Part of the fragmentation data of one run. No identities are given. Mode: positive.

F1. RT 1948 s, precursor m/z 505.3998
m/z: 355.1511 421.0646 423.1061 424.0135 437.0702 445.0675 447.1200 463.1849 487.5808 488.4063
intensity: 3795 2781 5293 2012 9999 3200 4525 2610 2176 2894

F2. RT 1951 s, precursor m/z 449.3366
m/z: 85.1134 290.2482 291.2029 308.1494 309.1474 367.0958 380.9291 389.2013 391.2485 431.4202
intensity: 2171 4924 7031 2881 3144 3908 9999 1401 2505 2929

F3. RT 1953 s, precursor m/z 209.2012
m/z: 122.1260 124.1631 139.0375 149.0646 152.1291 153.1641 167.1295 182.1430 190.9904 192.2296
intensity: 525 649 9999 8705 928 828 3984 7533 8671 587

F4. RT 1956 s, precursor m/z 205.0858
m/z: 131.0091 142.0998 145.9827 159.1155 159.9983 162.1287 187.1119
intensity: 1594 1671 4204 2294 9999 3554 2368

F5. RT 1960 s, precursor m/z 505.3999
m/z: 354.9167 420.1200 423.1093 424.0595 437.0534 438.0133 447.0070 463.1045 487.2401 488.3585
intensity: 4256 7147 6305 3099 9999 3338 6327 4303 6849 2903

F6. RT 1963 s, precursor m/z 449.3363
m/z: 141.1398 142.1075 288.9998 290.0360 291.1295 309.2914 366.8895 380.9665 391.1452 431.4529
intensity: 5457 4801 2756 8566 7484 2662 2667 9999 3407 2718

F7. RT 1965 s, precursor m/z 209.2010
m/z: 100.1312 122.0280 139.1381 148.9527 151.1461 153.1574 166.9809 182.1692 189.9254 191.0197
intensity: 1850 433 7441 8837 347 1102 4094 6064 348 9999

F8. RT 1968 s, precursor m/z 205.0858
m/z: 116.0075 145.9826 146.9124 159.9979 162.1289 170.8037 205.0885
intensity: 1882 4275 2765 9999 2622 1703 4530

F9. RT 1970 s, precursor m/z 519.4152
m/z: 369.0653 435.1304 437.0251 438.1066 451.0532 452.1034 461.0949 477.1647 501.4132 519.4192
intensity: 2489 2898 6493 2372 9999 3127 6347 3296 4362 8442

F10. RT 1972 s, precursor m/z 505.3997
m/z: 355.0550 420.1252 423.0829 433.5067 437.0128 438.1057 445.4312 447.1047 448.0526 487.4875
intensity: 5026 2742 5244 2634 4326 3376 2524 9999 2618 4639

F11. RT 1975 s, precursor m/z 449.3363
m/z: 99.1261 142.1410 285.0703 290.1582 291.1677 309.1900 367.0151 381.0240 389.1122 431.4396
intensity: 3939 6585 3661 9792 7507 3605 4162 9999 4650 4488

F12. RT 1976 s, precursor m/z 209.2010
m/z: 122.1295 139.0286 148.9810 153.1195 166.2048 167.0221 182.0782 190.1894 191.0449 192.0547
intensity: 581 9999 9672 1712 1222 6352 8310 819 9369 845

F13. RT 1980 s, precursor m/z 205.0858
m/z: 109.0261 145.9827 146.9129 159.9974 205.0893
intensity: 1876 3990 2829 9999 4453

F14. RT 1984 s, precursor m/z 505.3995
m/z: 355.0902 420.1954 423.1615 437.1996 438.1251 446.9659 447.9243 463.1883 487.3444 488.3872
intensity: 1863 2065 5737 9418 1982 9999 1609 3503 5883 2780

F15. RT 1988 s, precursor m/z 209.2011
m/z: 88.9597 122.0760 126.1656 139.1106 149.0142 167.0487 182.1737 191.0611 206.2407
intensity: 337 303 334 9276 9999 6118 8027 9394 376

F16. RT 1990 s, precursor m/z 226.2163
m/z: 86.0764 100.0733 140.1808 159.0209 166.1769 167.1825 168.1016 181.1378 208.1381 209.1851
intensity: 9999 2649 2986 1307 5371 3066 1869 1083 4318 1940

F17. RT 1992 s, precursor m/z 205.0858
m/z: 145.9823 146.9120 148.0661 159.9981 162.1275
intensity: 5317 4823 2152 9999 5547

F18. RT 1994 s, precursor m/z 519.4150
m/z: 435.0006 437.1366 438.0839 451.0843 452.0275 459.1892 461.1927 477.2379 501.5662 519.4163
intensity: 3357 6069 3120 9247 2890 2932 7099 3464 4611 9999

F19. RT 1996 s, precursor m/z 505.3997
m/z: 355.0539 420.0945 423.0467 423.9926 437.0296 445.3609 447.0391 463.0897 487.4220 488.3055
intensity: 3545 2449 3507 2790 4314 3703 9999 2359 5683 4118

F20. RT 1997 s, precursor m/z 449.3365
m/z: 141.1396 142.1680 290.0815 291.1462 309.2275 367.0584 380.8942 389.0534 391.1490 449.3319
intensity: 5790 4711 5932 5580 4145 3108 9999 3562 3191 7348

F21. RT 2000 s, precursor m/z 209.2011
m/z: 122.0113 124.0932 139.1043 149.1036 153.1765 167.1404 168.0575 191.1815
intensity: 453 334 9999 9555 1219 4804 332 9481

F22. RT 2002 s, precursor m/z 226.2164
m/z: 100.0327 140.1157 141.1507 155.1093 158.8663 166.2172 167.1296 180.1845 208.1449 209.2305
intensity: 4045 7089 4243 3120 2690 9999 4650 2411 7289 2356

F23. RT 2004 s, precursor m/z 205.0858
m/z: 145.9823 158.9041 159.9975 162.1271 166.0506
intensity: 5435 2278 9999 4844 2039

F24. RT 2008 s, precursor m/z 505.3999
m/z: 329.2022 355.0437 419.9823 423.1230 437.0675 438.0571 445.1561 447.0898 487.4297 488.3288
intensity: 6199 5174 3574 6833 8884 4159 5480 9999 3923 6510

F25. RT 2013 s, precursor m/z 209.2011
m/z: 69.1024 124.1527 139.1332 149.0078 150.8454 152.1720 167.0697 191.0369 191.8586 206.2067
intensity: 507 688 7997 9999 322 922 5737 8110 433 680

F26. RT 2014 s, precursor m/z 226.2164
m/z: 86.1043 140.0518 141.0887 152.1868 154.1472 155.1388 166.1398 167.1496 208.0789 209.2609
intensity: 9999 3872 3781 1163 2005 2451 9330 3759 4306 2206

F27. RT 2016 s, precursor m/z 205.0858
m/z: 138.1062 145.9824 146.9129 159.9986 162.1284
intensity: 2383 4404 4097 9999 3653

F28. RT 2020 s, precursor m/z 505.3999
m/z: 419.6964 423.1907 424.3847 437.1785 438.0110 447.1310 463.1892 478.4140 487.4348 488.4362
intensity: 3208 4636 1815 3540 1969 9999 3298 1913 5698 1824

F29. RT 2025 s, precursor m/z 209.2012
m/z: 122.1265 139.0789 149.0233 153.0752 163.0999 167.0527 182.1553 190.0636 191.0374 192.1759
intensity: 659 9179 9999 1402 454 5961 8900 455 9164 592

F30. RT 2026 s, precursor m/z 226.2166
m/z: 140.1591 141.1159 145.1400 150.1581 154.1684 159.0303 166.2010 180.1216 184.2020 208.2206
intensity: 8363 5986 831 1027 2527 1293 9999 2085 1451 8539

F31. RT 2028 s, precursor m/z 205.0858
m/z: 92.0686 94.9068 123.1560 145.9828 159.9981 162.1274 164.9171 182.9053
intensity: 2789 2305 2782 8194 9999 5044 3185 2757

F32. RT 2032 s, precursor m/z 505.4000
m/z: 283.1790 354.9190 422.8381 424.0028 437.1080 437.9762 446.9519 461.1754 487.3831 497.5569
intensity: 3159 4877 9999 4543 8857 3982 8783 2273 7807 2496

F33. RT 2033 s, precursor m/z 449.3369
m/z: 141.1597 142.1650 290.1968 291.2132 299.0554 309.1557 366.9547 380.9591 391.1581 431.4437
intensity: 9115 5224 9999 8165 3865 3694 5273 8103 6009 3462

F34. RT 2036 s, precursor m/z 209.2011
m/z: 124.1392 149.0531 167.0297 182.2073 191.0734
intensity: 661 8827 6367 9999 9052

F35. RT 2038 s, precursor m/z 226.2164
m/z: 140.1432 141.1075 155.1953 158.9459 166.1830 167.1577 180.0464 193.2392 208.1845 209.2635
intensity: 5707 4675 4392 2340 6694 7192 2739 1832 9999 3518

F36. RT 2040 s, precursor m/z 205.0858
m/z: 145.9820 159.9980 162.1268 187.1114 205.0882
intensity: 6092 9999 2295 2330 5521

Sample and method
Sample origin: Homo sapiens
Acquired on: LTQ Orbitrap Velos
Sample: time: 48 h post infection; strain: Huh7 cell line; material: cultured cells (lipid extract); method: positive ion mode lipidomics, LC-MS/MS; treatment: Zika virus infection
Data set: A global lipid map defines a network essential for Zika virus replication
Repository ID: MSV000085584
